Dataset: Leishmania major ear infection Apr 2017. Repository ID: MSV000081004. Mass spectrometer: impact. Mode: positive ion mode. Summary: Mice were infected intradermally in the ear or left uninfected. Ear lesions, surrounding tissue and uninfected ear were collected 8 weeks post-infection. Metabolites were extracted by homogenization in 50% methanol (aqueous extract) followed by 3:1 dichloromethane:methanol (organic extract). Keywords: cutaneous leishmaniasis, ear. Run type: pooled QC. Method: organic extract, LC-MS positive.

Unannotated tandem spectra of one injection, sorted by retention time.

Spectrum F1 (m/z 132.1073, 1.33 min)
84.895 [5]
84.966 [100]
86.104 [14]
94.998 [6]
96.945 [6]
99.046 [5]
102.951 [7]
102.974 [6]
104.003 [33]
104.999 [5]
106.974 [7]
113.007 [7]
115.974 [7]
120.988 [8]
123.006 [6]

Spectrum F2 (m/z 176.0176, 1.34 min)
79.007 [10]
84.967 [100]
88.088 [12]
88.959 [15]
97.011 [37]
102.979 [19]
107.953 [10]
116.984 [9]
117.941 [15]
120.030 [9]
120.957 [10]
125.007 [19]
129.993 [12]
130.995 [10]
134.949 [8]
138.967 [22]
140.964 [12]
144.010 [8]
144.988 [11]
150.955 [21]
152.960 [15]
156.967 [61]

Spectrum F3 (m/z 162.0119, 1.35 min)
76.987 [6]
84.966 [24]
97.000 [5]
98.978 [5]
104.003 [15]
106.969 [4]
114.004 [5]
115.006 [5]
116.974 [7]
118.976 [5]
122.061 [5]
123.006 [5]
124.977 [5]
133.985 [34]
134.097 [4]
134.986 [4]
135.018 [6]
137.855 [5]
139.097 [5]
142.991 [100]
143.994 [9]

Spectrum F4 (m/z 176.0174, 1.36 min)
79.004 [21]
84.966 [63]
95.016 [11]
97.016 [31]
102.976 [23]
106.966 [14]
106.999 [16]
115.062 [11]
122.956 [9]
126.145 [14]
130.071 [15]
138.953 [8]
149.012 [8]
152.957 [21]
156.968 [100]
157.979 [9]
158.972 [19]
163.967 [20]
164.985 [16]
166.948 [10]
166.982 [9]
170.968 [23]

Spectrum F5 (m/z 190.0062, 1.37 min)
75.959 [5]
84.966 [100]
86.963 [10]
88.962 [5]
96.996 [5]
99.100 [5]
102.974 [20]
105.049 [4]
120.001 [6]
120.984 [13]
121.973 [7]
124.999 [4]
125.994 [6]
134.947 [13]
144.998 [11]
152.960 [24]
168.934 [7]
169.920 [6]
170.962 [7]
174.984 [5]
176.925 [4]
176.984 [5]

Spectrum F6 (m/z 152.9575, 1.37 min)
79.004 [32]
88.957 [19]
90.908 [6]
90.954 [8]
92.056 [8]
94.998 [7]
95.068 [6]
97.013 [59]
104.003 [19]
107.002 [20]
107.055 [7]
113.005 [10]
116.931 [10]
130.999 [8]
133.991 [10]
134.947 [77]
134.993 [8]
136.001 [11]
136.962 [8]
142.991 [13]
152.956 [100]

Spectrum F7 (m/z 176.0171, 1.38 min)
79.005 [20]
84.966 [100]
92.960 [12]
93.063 [12]
96.999 [12]
97.013 [12]
102.976 [26]
106.967 [19]
106.999 [22]
119.001 [14]
121.958 [12]
135.004 [17]
138.955 [17]
140.963 [22]
148.951 [12]
150.959 [17]
153.961 [12]
156.967 [56]
158.971 [26]
166.972 [12]
168.968 [16]
172.970 [12]

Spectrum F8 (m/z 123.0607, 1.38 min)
78.044 [12]
79.050 [5]
80.057 [100]
81.050 [8]
81.063 [13]
84.021 [9]
84.967 [10]
94.998 [19]
97.001 [13]
97.060 [9]
104.002 [23]
104.071 [12]
106.032 [9]
123.061 [77]

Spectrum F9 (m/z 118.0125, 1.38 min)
76.985 [6]
78.992 [23]
85.993 [28]
90.954 [8]
94.996 [22]
97.003 [17]
104.002 [100]
105.004 [6]
106.954 [4]
113.009 [10]
115.010 [6]

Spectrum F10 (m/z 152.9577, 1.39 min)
76.986 [9]
79.004 [54]
81.076 [11]
83.056 [11]
89.946 [7]
90.952 [9]
93.041 [9]
96.004 [16]
97.015 [76]
104.004 [26]
106.012 [6]
107.002 [17]
109.963 [10]
110.012 [9]
116.940 [17]
120.036 [8]
131.007 [11]
134.946 [52]
135.949 [6]
143.004 [9]
152.957 [100]

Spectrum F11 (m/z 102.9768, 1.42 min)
76.522 [37]
84.965 [100]
88.034 [8]
97.035 [9]

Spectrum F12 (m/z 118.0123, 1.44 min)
75.065 [6]
78.989 [5]
85.992 [8]
90.954 [5]
93.963 [6]
95.995 [9]
97.007 [9]
104.003 [100]
105.004 [9]
107.008 [8]
113.006 [31]
115.014 [9]

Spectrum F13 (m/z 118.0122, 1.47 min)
78.994 [6]
85.991 [9]
95.001 [35]
95.998 [5]
97.004 [18]
103.060 [5]
104.001 [100]
105.000 [8]
107.967 [9]
113.008 [16]
115.001 [7]
116.015 [6]

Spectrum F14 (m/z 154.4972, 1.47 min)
76.986 [8]
83.058 [7]
88.957 [7]
94.998 [6]
97.002 [9]
101.025 [9]
104.001 [18]
106.968 [7]
115.974 [18]
117.022 [8]
118.941 [8]
121.052 [8]
122.986 [8]
124.986 [11]
133.987 [80]
134.947 [14]
142.970 [15]
142.990 [100]
144.067 [8]
151.997 [10]
152.930 [10]
152.955 [13]

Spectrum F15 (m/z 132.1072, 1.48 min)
84.966 [100]
86.092 [6]
86.105 [11]
94.997 [6]
99.004 [5]
102.059 [5]
102.976 [34]
104.000 [22]
105.998 [5]
114.006 [5]
115.973 [5]
120.972 [6]
124.982 [6]

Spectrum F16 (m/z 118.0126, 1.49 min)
76.988 [7]
79.001 [10]
79.051 [10]
81.982 [7]
85.991 [14]
91.045 [10]
94.032 [9]
94.997 [13]
97.002 [13]
99.029 [6]
100.921 [5]
104.002 [100]
104.119 [11]
113.007 [12]
115.011 [9]

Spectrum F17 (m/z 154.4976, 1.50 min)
78.994 [8]
97.005 [7]
104.004 [20]
106.971 [5]
110.986 [5]
115.976 [4]
124.981 [20]
133.985 [58]
134.947 [18]
135.947 [6]
136.008 [5]
138.041 [5]
139.010 [5]
142.877 [5]
142.991 [100]
152.961 [4]

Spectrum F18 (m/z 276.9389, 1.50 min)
84.967 [53]
102.977 [9]
128.958 [6]
134.985 [8]
152.958 [18]
178.925 [6]
198.931 [6]
203.941 [11]
208.927 [6]
212.062 [6]
216.945 [15]
228.931 [7]
234.954 [100]
235.951 [19]
236.957 [8]
248.897 [6]
248.957 [12]
252.931 [6]
252.967 [44]
261.871 [6]
261.913 [7]
268.871 [7]

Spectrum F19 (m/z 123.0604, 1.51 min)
77.881 [8]
78.041 [36]
80.057 [100]
81.059 [14]
85.969 [7]
88.959 [8]
96.048 [48]
97.000 [19]
97.962 [16]
104.001 [66]
104.983 [11]
106.000 [12]
106.969 [16]
109.047 [13]
115.972 [46]
120.971 [12]
123.061 [56]

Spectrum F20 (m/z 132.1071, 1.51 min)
78.991 [7]
81.003 [4]
84.966 [100]
85.969 [5]
86.102 [10]
94.996 [5]
102.977 [25]
104.002 [22]
113.993 [5]
120.965 [5]
124.977 [7]

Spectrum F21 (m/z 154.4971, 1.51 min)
78.990 [7]
91.062 [8]
95.000 [7]
97.005 [10]
99.063 [4]
104.000 [19]
106.969 [5]
111.968 [4]
113.008 [5]
115.975 [7]
123.021 [6]
124.963 [5]
124.979 [14]
125.021 [5]
125.994 [5]
133.986 [45]
134.156 [4]
134.948 [13]
135.008 [6]
142.990 [100]
151.994 [6]
152.956 [12]

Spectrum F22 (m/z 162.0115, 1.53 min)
74.960 [4]
76.987 [6]
78.992 [5]
84.967 [26]
85.970 [6]
86.953 [5]
104.002 [22]
106.080 [5]
106.966 [5]
108.009 [5]
111.967 [9]
118.975 [14]
121.035 [4]
124.977 [5]
125.077 [7]
127.948 [5]
131.008 [6]
133.986 [60]
134.164 [7]
134.951 [9]
139.001 [4]
142.989 [100]

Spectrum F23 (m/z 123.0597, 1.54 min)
78.041 [22]
79.006 [17]
80.057 [65]
84.049 [5]
84.965 [20]
88.024 [12]
89.004 [12]
94.995 [14]
96.044 [20]
96.996 [7]
97.016 [51]
103.980 [11]
104.003 [45]
105.051 [12]
105.076 [26]
106.034 [21]
115.970 [16]
117.022 [13]
120.992 [18]
123.062 [100]

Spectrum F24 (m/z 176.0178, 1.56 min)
79.002 [8]
84.967 [100]
90.951 [8]
97.014 [31]
98.016 [8]
102.976 [29]
107.955 [9]
120.985 [13]
123.037 [10]
125.008 [39]
125.970 [15]
128.957 [8]
128.994 [11]
130.985 [8]
134.941 [9]
138.960 [26]
152.957 [13]
156.966 [26]
157.971 [10]
160.047 [8]
166.977 [11]
169.094 [10]

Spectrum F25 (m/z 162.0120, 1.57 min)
74.959 [5]
84.966 [26]
85.991 [7]
88.000 [5]
97.000 [9]
98.980 [4]
98.993 [4]
103.996 [12]
113.008 [8]
114.007 [6]
115.008 [5]
117.941 [5]
124.980 [7]
133.985 [30]
134.947 [4]
140.983 [5]
142.990 [100]
151.997 [7]
152.957 [12]

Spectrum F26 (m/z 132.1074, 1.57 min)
84.967 [100]
86.103 [9]
88.984 [4]
94.996 [6]
97.002 [9]
102.978 [17]
104.000 [8]
107.006 [4]
113.005 [8]
124.978 [8]

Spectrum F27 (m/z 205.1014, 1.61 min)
84.968 [17]
97.013 [22]
117.061 [17]
118.069 [100]
119.941 [13]
132.086 [32]
136.954 [14]
138.997 [34]
141.976 [14]
142.070 [29]
142.972 [13]
143.079 [48]
144.085 [36]
145.084 [23]
146.064 [34]
157.003 [17]
164.986 [17]
174.986 [30]
175.990 [16]
182.983 [16]
188.074 [35]
188.976 [16]

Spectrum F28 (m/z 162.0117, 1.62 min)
84.967 [16]
89.968 [4]
91.066 [7]
94.999 [5]
102.983 [5]
104.002 [38]
107.929 [7]
115.980 [8]
116.006 [4]
116.978 [11]
119.982 [5]
121.020 [5]
124.979 [14]
133.984 [46]
134.949 [6]
135.938 [6]
142.990 [100]
143.985 [12]
152.960 [11]
153.960 [6]
154.965 [5]

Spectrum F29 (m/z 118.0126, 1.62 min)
85.987 [6]
94.998 [16]
95.999 [7]
104.002 [100]
104.052 [5]
113.007 [6]
113.998 [4]
115.018 [5]

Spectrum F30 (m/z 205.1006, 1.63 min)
77.010 [8]
84.969 [13]
92.956 [7]
115.060 [28]
118.071 [100]
125.007 [13]
132.084 [10]
135.003 [9]
142.073 [22]
143.076 [23]
144.085 [15]
146.067 [30]
156.981 [11]
164.980 [13]
170.063 [13]
174.001 [7]
174.987 [13]
176.976 [10]
188.073 [7]
195.946 [9]
200.951 [14]
201.971 [7]

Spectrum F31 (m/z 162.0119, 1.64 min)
76.004 [9]
78.991 [15]
84.966 [15]
93.025 [10]
94.997 [8]
104.001 [33]
110.003 [9]
117.998 [9]
120.971 [8]
123.999 [8]
124.979 [26]
128.967 [8]
130.031 [9]
133.014 [8]
133.986 [72]
134.945 [13]
136.960 [12]
142.989 [100]
146.067 [11]
146.973 [8]
151.990 [13]
152.958 [12]

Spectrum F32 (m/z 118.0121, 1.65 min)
78.992 [5]
85.990 [9]
89.045 [7]
94.998 [31]
99.999 [10]
104.002 [100]
105.003 [17]
113.010 [7]
114.970 [5]
115.015 [8]

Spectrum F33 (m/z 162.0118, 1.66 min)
84.964 [21]
85.995 [7]
92.062 [12]
94.997 [7]
99.025 [6]
100.989 [6]
102.959 [8]
102.978 [15]
104.001 [31]
104.067 [5]
107.957 [7]
111.966 [7]
120.991 [5]
124.979 [30]
125.986 [8]
133.966 [11]
133.987 [56]
142.991 [100]
143.062 [6]
145.170 [6]
153.957 [10]
156.965 [8]

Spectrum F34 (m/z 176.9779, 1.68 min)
79.004 [31]
84.967 [100]
88.960 [41]
97.011 [27]
102.975 [24]
104.025 [18]
107.002 [12]
107.055 [13]
122.018 [14]
124.080 [14]
130.024 [15]
130.065 [12]
134.949 [46]
138.967 [26]
140.964 [23]
141.030 [14]
151.020 [13]
154.999 [12]
158.972 [17]
168.971 [13]
170.934 [16]
174.984 [24]

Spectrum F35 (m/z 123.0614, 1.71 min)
74.896 [16]
76.988 [20]
77.048 [17]
78.038 [45]
79.061 [12]
80.058 [100]
84.962 [16]
85.991 [22]
86.972 [12]
88.959 [18]
88.988 [13]
94.999 [17]
96.048 [23]
97.003 [21]
104.005 [31]
105.003 [17]
105.076 [12]
105.998 [15]
106.038 [14]
106.977 [20]
115.973 [40]
123.061 [100]

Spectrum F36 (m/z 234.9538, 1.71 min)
78.994 [4]
136.970 [4]
145.843 [4]
149.009 [3]
161.958 [4]
167.920 [4]
169.926 [9]
170.925 [5]
171.986 [4]
184.942 [4]
186.939 [6]
188.976 [4]
192.010 [4]
192.984 [4]
198.938 [6]
201.917 [7]
203.936 [4]
204.953 [9]
213.927 [7]
216.940 [13]
230.939 [4]
234.953 [100]

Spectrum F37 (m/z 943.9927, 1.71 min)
135.005 [7]
350.990 [6]
618.696 [7]
655.347 [13]
698.637 [8]
706.320 [13]
710.311 [11]
735.651 [6]
775.071 [11]
790.652 [10]
835.351 [10]
846.083 [7]
865.654 [13]
915.102 [10]
943.986 [100]

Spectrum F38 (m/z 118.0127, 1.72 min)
78.990 [7]
81.985 [8]
91.061 [9]
94.985 [8]
97.004 [14]
104.001 [100]
105.995 [6]
113.007 [16]
115.013 [7]
116.015 [8]

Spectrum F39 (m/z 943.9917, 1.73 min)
175.046 [4]
351.918 [7]
478.821 [5]
532.648 [9]
547.119 [4]
566.945 [5]
601.717 [11]
616.722 [6]
617.741 [4]
618.700 [4]
653.078 [10]
663.037 [9]
714.127 [5]
714.720 [7]
721.709 [6]
744.983 [10]
758.133 [7]
764.133 [8]
771.641 [7]
814.634 [6]
831.659 [6]
943.990 [100]

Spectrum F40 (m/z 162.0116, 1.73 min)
84.966 [46]
94.996 [16]
96.999 [8]
98.992 [7]
102.974 [14]
104.003 [22]
115.020 [8]
115.974 [14]
116.011 [7]
120.980 [7]
124.983 [18]
127.947 [12]
128.973 [7]
133.986 [100]
135.014 [8]
135.986 [7]
142.989 [63]
143.982 [10]
152.958 [10]
153.955 [7]
155.964 [6]
156.967 [8]

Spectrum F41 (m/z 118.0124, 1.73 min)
74.961 [8]
74.982 [7]
78.991 [21]
84.958 [8]
94.007 [12]
94.999 [54]
95.997 [10]
97.003 [34]
98.961 [11]
103.034 [7]
103.981 [9]
104.002 [100]
113.006 [20]

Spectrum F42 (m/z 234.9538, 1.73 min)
84.088 [7]
84.966 [10]
97.975 [10]
136.976 [6]
140.985 [6]
143.987 [8]
165.907 [7]
167.919 [9]
168.935 [11]
168.983 [7]
169.934 [9]
173.053 [7]
174.006 [6]
183.916 [18]
186.938 [13]
188.977 [8]
198.922 [12]
200.926 [9]
203.944 [12]
212.968 [8]
216.940 [17]
234.953 [100]

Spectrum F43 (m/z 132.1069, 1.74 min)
84.967 [100]
85.969 [5]
88.957 [6]
94.999 [6]
102.977 [17]
104.001 [15]
106.069 [5]
108.911 [5]
113.007 [6]
115.010 [6]
115.973 [10]
123.020 [5]
124.929 [7]
124.980 [12]

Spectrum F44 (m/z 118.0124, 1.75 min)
76.988 [12]
85.993 [9]
90.954 [8]
94.998 [35]
97.000 [28]
104.003 [100]
105.003 [24]
113.005 [12]

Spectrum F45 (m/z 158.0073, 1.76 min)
78.993 [9]
79.004 [6]
97.002 [11]
104.002 [15]
106.970 [6]
106.997 [5]
115.975 [5]
124.980 [17]
125.009 [9]
133.985 [56]
134.945 [5]
142.990 [100]
143.989 [5]
144.987 [6]
152.957 [7]

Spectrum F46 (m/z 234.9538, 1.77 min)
84.968 [7]
85.054 [6]
107.092 [6]
161.961 [8]
168.923 [12]
170.933 [8]
174.993 [14]
179.014 [6]
183.914 [6]
184.914 [6]
186.937 [9]
198.920 [11]
201.929 [8]
202.953 [5]
204.952 [11]
207.014 [8]
208.938 [8]
209.951 [7]
213.968 [8]
216.948 [32]
227.968 [6]
234.953 [100]

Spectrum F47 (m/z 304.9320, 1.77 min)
84.969 [19]
165.057 [9]
174.990 [9]
176.983 [10]
184.024 [11]
210.044 [9]
224.896 [16]
227.889 [9]
230.947 [14]
237.882 [14]
245.893 [18]
248.947 [17]
252.119 [8]
255.896 [12]
262.904 [15]
263.089 [8]
263.907 [100]
264.902 [15]
275.903 [11]
281.918 [25]
282.918 [8]
286.925 [12]

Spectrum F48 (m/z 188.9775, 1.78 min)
84.967 [100]
86.107 [4]
91.061 [9]
97.973 [14]
102.978 [16]
105.081 [5]
115.060 [13]
117.063 [6]
118.072 [45]
118.948 [13]
120.088 [6]
120.982 [8]
121.969 [5]
125.992 [9]
131.976 [5]
136.958 [9]
142.072 [5]
143.080 [9]
144.087 [8]
146.063 [14]
152.960 [9]
170.969 [15]

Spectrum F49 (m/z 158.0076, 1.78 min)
97.010 [7]
104.003 [11]
115.975 [8]
124.981 [18]
125.010 [8]
133.984 [44]
142.990 [100]
152.957 [7]

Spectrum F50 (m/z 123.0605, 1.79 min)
76.986 [15]
78.042 [90]
78.990 [13]
79.005 [16]
79.059 [13]
80.041 [10]
80.055 [36]
84.964 [16]
85.994 [16]
94.013 [13]
96.049 [48]
97.002 [17]
102.973 [12]
103.999 [19]
105.079 [18]
107.954 [14]
109.028 [16]
123.061 [100]

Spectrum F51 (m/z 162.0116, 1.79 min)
84.966 [24]
85.970 [6]
95.019 [5]
97.002 [10]
102.977 [5]
104.002 [38]
106.971 [7]
110.964 [7]
115.007 [7]
115.976 [15]
116.974 [7]
118.949 [5]
119.082 [6]
124.981 [7]
133.987 [64]
134.945 [5]
134.965 [6]
142.968 [5]
142.989 [100]
143.987 [7]
152.957 [20]
154.966 [6]

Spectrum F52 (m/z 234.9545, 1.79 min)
84.967 [9]
93.053 [5]
102.978 [8]
121.090 [5]
138.965 [5]
139.007 [5]
140.980 [4]
151.118 [5]
169.932 [6]
170.946 [4]
173.933 [5]
178.981 [4]
183.920 [4]
185.943 [5]
186.949 [7]
188.988 [6]
189.984 [5]
196.907 [7]
198.934 [16]
200.923 [5]
216.941 [34]
234.955 [100]

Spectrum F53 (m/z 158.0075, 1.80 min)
79.005 [6]
94.997 [5]
97.012 [6]
104.002 [10]
106.970 [8]
115.975 [8]
124.980 [16]
133.984 [45]
134.946 [11]
142.990 [100]
143.990 [5]
152.960 [6]

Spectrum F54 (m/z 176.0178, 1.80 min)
84.966 [100]
97.016 [28]
102.974 [19]
106.999 [18]
113.970 [17]
116.943 [18]
124.980 [23]
134.946 [30]
135.004 [38]
138.969 [19]
139.962 [24]
140.969 [35]
142.070 [22]
144.983 [19]
152.954 [44]
155.980 [17]
156.971 [93]
158.974 [35]
168.971 [20]
170.970 [36]
172.970 [18]
172.998 [24]

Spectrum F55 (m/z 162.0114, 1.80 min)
82.071 [10]
84.967 [51]
97.001 [35]
97.967 [9]
104.001 [92]
105.075 [14]
106.994 [11]
113.005 [9]
115.010 [8]
115.975 [16]
124.984 [12]
133.986 [100]
134.102 [11]
134.144 [12]
134.950 [26]
134.981 [8]
138.027 [13]
140.990 [11]
142.956 [12]
142.987 [94]
143.990 [10]
147.985 [13]

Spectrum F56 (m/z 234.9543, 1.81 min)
86.971 [4]
90.957 [5]
95.970 [4]
101.960 [5]
110.976 [4]
136.983 [4]
149.002 [5]
160.915 [5]
168.921 [6]
169.931 [6]
170.927 [4]
174.990 [7]
180.919 [5]
181.923 [4]
186.937 [7]
188.092 [5]
188.931 [4]
201.926 [4]
203.947 [10]
205.947 [5]
216.938 [16]
234.953 [100]

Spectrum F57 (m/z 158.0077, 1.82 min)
78.991 [6]
79.005 [9]
97.001 [9]
97.013 [8]
104.002 [12]
106.972 [5]
115.974 [10]
124.981 [14]
125.010 [7]
133.985 [65]
134.986 [4]
142.989 [100]
143.989 [12]

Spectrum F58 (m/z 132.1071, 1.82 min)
84.944 [5]
84.966 [100]
86.104 [19]
91.029 [6]
94.997 [6]
97.016 [6]
100.945 [4]
102.978 [37]
108.961 [4]
109.009 [4]
111.017 [4]
114.003 [6]
115.974 [9]
116.936 [4]
116.977 [7]
117.062 [4]
120.988 [11]
122.993 [4]

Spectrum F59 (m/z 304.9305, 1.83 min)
107.094 [10]
150.094 [11]
163.993 [12]
173.100 [13]
208.942 [13]
219.099 [16]
227.892 [20]
230.928 [27]
237.880 [35]
239.886 [13]
239.936 [12]
242.914 [15]
245.899 [38]
248.939 [16]
252.916 [11]
259.933 [11]
263.907 [100]
265.919 [11]
267.940 [11]
281.917 [61]
289.123 [11]
290.921 [13]

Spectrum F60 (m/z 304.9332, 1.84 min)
136.969 [8]
147.913 [7]
159.032 [8]
169.847 [8]
170.969 [7]
225.890 [7]
227.887 [7]
237.877 [12]
239.940 [8]
245.898 [26]
246.899 [11]
248.067 [6]
248.908 [6]
261.907 [8]
263.908 [100]
264.913 [13]
265.901 [10]
281.927 [14]
284.901 [10]
292.918 [7]
298.886 [7]
303.151 [7]

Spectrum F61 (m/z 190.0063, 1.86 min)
84.966 [100]
85.968 [9]
98.001 [10]
100.997 [5]
101.028 [7]
102.945 [4]
102.974 [15]
103.059 [5]
116.990 [5]
119.078 [10]
120.987 [5]
129.064 [6]
130.012 [5]
130.970 [9]
134.944 [6]
140.003 [7]
147.046 [5]
152.955 [6]
170.970 [13]
178.981 [6]
186.938 [9]
190.005 [5]

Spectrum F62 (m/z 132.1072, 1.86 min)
84.967 [100]
96.977 [7]
96.997 [6]
99.010 [4]
102.976 [17]
103.981 [5]
104.001 [20]
113.002 [5]
115.974 [10]
124.980 [16]
126.997 [5]

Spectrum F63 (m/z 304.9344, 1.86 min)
129.039 [7]
146.911 [10]
150.110 [6]
183.066 [6]
185.948 [7]
188.979 [12]
194.914 [9]
212.923 [9]
221.923 [6]
227.886 [12]
228.880 [6]
237.886 [6]
244.925 [8]
245.896 [23]
249.903 [6]
263.909 [100]
265.009 [8]
265.918 [9]
274.918 [6]
277.915 [8]
281.915 [14]
282.913 [7]
